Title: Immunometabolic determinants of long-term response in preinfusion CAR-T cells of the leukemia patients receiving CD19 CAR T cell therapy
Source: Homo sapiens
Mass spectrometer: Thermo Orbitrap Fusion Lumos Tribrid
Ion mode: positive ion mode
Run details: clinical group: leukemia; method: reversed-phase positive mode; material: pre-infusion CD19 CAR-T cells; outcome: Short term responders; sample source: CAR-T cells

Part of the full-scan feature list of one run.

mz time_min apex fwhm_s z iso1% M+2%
118.0862 5.49 1.4e6 5 - - -
341.1573 5.49 1.8e5 8 - - -
271.1153 5.52 1.8e5 4 - - -
124.0869 5.53 2.7e5 9 - - -
218.2114 5.55 3.1e5 4 - - -
139.0753 5.57 3.2e5 10 - - -
209.1002 5.59 1.4e6 3 1 10 -
167.0895 5.59 8.3e5 4 1 9 -
253.0641 5.60 4.2e5 3 1 14 -
124.0868 5.60 2.8e5 4 - - -
163.0946 5.60 1.8e5 3 - - -
118.0862 5.63 1.3e6 19 - - -
329.1572 5.64 1.6e5 12 - - -
125.9862 5.64 5.5e5 147 - - -
109.0647 5.65 2.5e5 11 - - -
155.0702 5.65 1.7e5 8 - - -
140.0818 5.66 1.8e5 19 - - -
271.1519 5.66 1.6e5 6 - - -
188.0707 5.67 2.7e5 3 - - -
269.0898 5.67 1.9e5 2 - - -
247.1078 5.68 9.6e5 3 1 14 -
165.0909 5.68 2.4e5 7 - - -
201.1023 5.68 2.1e5 3 - - -
159.0916 5.68 1.9e5 3 - - -
111.0804 5.72 4.1e5 10 - - -
171.1015 5.72 2.2e5 12 - - -
153.0910 5.73 3.8e5 13 - - -
271.1153 5.73 2.9e5 4 - - -
211.1328 5.75 3.3e5 7 - - -
1152.0950 5.75 2.0e5 3 2 128 -
251.1257 5.75 1.7e5 4 - - -
321.1310 5.78 2.2e5 5 - - -
346.2014 5.82 1.5e5 3 - - -
178.2839 5.84 1.6e5 3 - - -
288.2534 5.84 1.5e5 3 - - -
123.0403 5.85 1.5e5 183 - - -
218.2115 5.86 3.5e5 3 - - -
159.0836 5.86 1.5e5 27 - - -
274.1650 5.89 2.1e5 7 - - -
167.1065 5.93 2.7e5 29 - - -
